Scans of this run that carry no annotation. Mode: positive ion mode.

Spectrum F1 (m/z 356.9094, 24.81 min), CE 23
124.0989 (76%)  155.0750 (93%)  164.1640 (100%)  207.1745 (91%)

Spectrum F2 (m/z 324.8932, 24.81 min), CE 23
114.0408 (87%)  122.9884 (88%)  181.1580 (91%)  212.2351 (100%)

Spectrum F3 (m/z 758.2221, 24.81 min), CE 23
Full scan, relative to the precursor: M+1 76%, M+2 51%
89.0882 (4%)  149.0451 (4%)  167.0555 (10%)  221.0839 (20%)  239.0955 (22%)  265.7017 (4%)  281.0505 (31%)  295.1036 (10%)  299.0616 (100%)  313.1152 (5%)  341.0182 (7%)  355.0697 (42%)  359.0283 (43%)  415.0365 (39%)  429.0883 (65%)  491.5565 (4%)  493.9125 (4%)  503.1075 (55%)  526.3130 (4%)  643.8018 (4%)  758.2213 (5%)

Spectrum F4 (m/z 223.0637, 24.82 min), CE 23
94.1198 (12%)  113.9781 (14%)  223.0636 (100%)

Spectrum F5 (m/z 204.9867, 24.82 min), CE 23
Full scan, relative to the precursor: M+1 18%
70.9279 (9%)  84.1047 (9%)  91.8949 (9%)  134.9095 (8%)  174.1348 (10%)  204.9872 (100%)

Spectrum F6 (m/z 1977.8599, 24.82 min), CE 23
341.5579 (87%)  453.6618 (100%)  937.8530 (92%)

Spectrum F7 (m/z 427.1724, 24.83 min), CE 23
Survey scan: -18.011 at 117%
52.9243 (25%)  55.0468 (29%)  167.9360 (26%)  189.8206 (32%)  272.9028 (26%)  326.3929 (28%)  355.9248 (31%)  356.0313 (35%)  427.1730 (100%)

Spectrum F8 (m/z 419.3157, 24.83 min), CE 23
82.0479 (100%)  83.0824 (96%)  93.0539 (88%)  203.9581 (91%)  219.2094 (83%)  270.7689 (98%)

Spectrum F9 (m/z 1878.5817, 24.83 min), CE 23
161.9117 (54%)  202.0888 (100%)  942.1443 (62%)

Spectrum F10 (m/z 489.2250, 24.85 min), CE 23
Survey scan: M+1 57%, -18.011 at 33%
52.0374 (7%)  55.0309 (6%)  76.9287 (6%)  222.0658 (6%)  251.1475 (7%)  294.6967 (6%)  489.2258 (100%)

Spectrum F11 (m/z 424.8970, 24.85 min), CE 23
151.0502 (100%)

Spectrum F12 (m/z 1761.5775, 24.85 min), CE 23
170.1371 (87%)  196.9677 (91%)  251.1662 (91%)  265.9369 (83%)  349.3868 (100%)  1479.1580 (87%)

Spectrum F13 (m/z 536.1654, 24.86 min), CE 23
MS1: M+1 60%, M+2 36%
89.9946 (24%)  91.0302 (34%)  112.0324 (27%)  281.0522 (30%)  299.0615 (100%)  330.3359 (23%)  415.0374 (55%)  444.7985 (27%)  503.1064 (47%)

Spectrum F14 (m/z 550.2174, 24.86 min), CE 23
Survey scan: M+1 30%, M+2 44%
64.9446 (79%)  69.0526 (83%)  96.1342 (90%)  116.8509 (81%)  158.1756 (100%)  257.7993 (78%)  279.2187 (91%)  355.0280 (86%)  460.8510 (86%)  471.9198 (86%)

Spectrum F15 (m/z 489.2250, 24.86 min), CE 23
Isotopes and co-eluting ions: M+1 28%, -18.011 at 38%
66.9508 (81%)  67.9378 (86%)  120.9999 (80%)  146.8902 (85%)  221.2286 (86%)  231.0664 (70%)  279.0264 (85%)  433.5240 (100%)

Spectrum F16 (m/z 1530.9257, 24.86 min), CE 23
162.1763 (54%)  202.0888 (100%)  290.4694 (51%)  300.1588 (55%)  308.7969 (61%)  434.8571 (65%)  634.5948 (52%)  773.1224 (54%)  843.7302 (59%)  933.7618 (62%)  1216.9645 (59%)

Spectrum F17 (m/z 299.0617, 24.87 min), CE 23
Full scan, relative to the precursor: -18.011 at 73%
175.2201 (63%)  215.9476 (74%)  299.0625 (100%)

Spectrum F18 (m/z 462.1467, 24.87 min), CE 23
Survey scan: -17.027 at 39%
66.4317 (83%)  75.3862 (79%)  82.0728 (86%)  90.6567 (84%)  124.2888 (100%)  134.8850 (86%)  149.4309 (94%)  196.3589 (89%)  203.2650 (82%)  358.2268 (77%)

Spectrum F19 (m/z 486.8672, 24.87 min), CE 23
86.0673 (100%)  310.1757 (80%)  346.8835 (89%)  356.4257 (90%)  434.2327 (93%)  478.4271 (98%)

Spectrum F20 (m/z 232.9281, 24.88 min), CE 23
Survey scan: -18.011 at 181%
66.9730 (92%)  138.1087 (100%)  192.9558 (91%)

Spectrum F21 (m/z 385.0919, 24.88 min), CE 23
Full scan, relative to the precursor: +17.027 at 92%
61.9991 (10%)  119.1387 (10%)  202.0655 (21%)  385.0921 (100%)

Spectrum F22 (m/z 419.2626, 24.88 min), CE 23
50.9348 (100%)  74.8434 (83%)  80.3966 (81%)  101.1440 (95%)  126.7911 (81%)  130.9566 (90%)  149.7256 (87%)  197.9992 (92%)

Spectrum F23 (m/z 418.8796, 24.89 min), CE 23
55.4427 (85%)  56.2231 (79%)  79.0582 (83%)  96.1605 (100%)  119.1979 (83%)  121.7883 (83%)  124.8659 (85%)  125.5862 (94%)  140.2187 (78%)  241.7206 (89%)  247.5582 (91%)

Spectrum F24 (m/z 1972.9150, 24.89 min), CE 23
170.8923 (88%)  190.6735 (80%)  193.4349 (86%)  195.4565 (89%)  304.5428 (100%)  466.6300 (82%)  740.2422 (88%)  777.6182 (90%)

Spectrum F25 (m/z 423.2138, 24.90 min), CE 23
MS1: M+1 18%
142.0678 (8%)  151.8156 (10%)  202.0657 (15%)  235.7890 (8%)  297.7490 (8%)  321.9319 (10%)  335.7758 (8%)  423.2142 (100%)

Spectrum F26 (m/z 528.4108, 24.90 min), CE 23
70.0557 (83%)  73.9791 (88%)  128.9422 (87%)  177.0669 (91%)  339.8930 (100%)

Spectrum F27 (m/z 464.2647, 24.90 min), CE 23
53.7035 (67%)  88.3772 (76%)  90.5517 (67%)  115.0408 (64%)  119.4255 (69%)  122.1590 (66%)  128.3030 (69%)  294.8438 (100%)

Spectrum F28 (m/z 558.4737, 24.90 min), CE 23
182.0306 (90%)  207.2303 (96%)  373.0703 (93%)  375.8512 (96%)  436.3350 (100%)

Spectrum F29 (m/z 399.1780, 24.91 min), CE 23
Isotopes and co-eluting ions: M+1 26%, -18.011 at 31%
56.5891 (2%)  58.6929 (2%)  65.8361 (3%)  72.3179 (2%)  94.1581 (2%)  97.6261 (3%)  101.2014 (2%)  132.4928 (3%)  149.6065 (2%)  151.3207 (2%)  154.9796 (3%)  156.3753 (3%)  161.1718 (3%)  221.6182 (3%)  399.1776 (100%)

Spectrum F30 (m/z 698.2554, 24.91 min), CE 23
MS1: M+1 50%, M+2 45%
146.9424 (38%)  172.9832 (36%)  221.0833 (47%)  225.0429 (45%)  239.0952 (88%)  241.0374 (42%)  295.1037 (100%)  369.1223 (79%)

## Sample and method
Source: Homo sapiens
Acquired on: Thermo Orbitrap Exploris 240
Strain: HFF-hTERT fibroblasts
Time: 24 hours post infection
Material: cultured fibroblast cells
Treatment: HCMV infection (TB40/E-GFP)
This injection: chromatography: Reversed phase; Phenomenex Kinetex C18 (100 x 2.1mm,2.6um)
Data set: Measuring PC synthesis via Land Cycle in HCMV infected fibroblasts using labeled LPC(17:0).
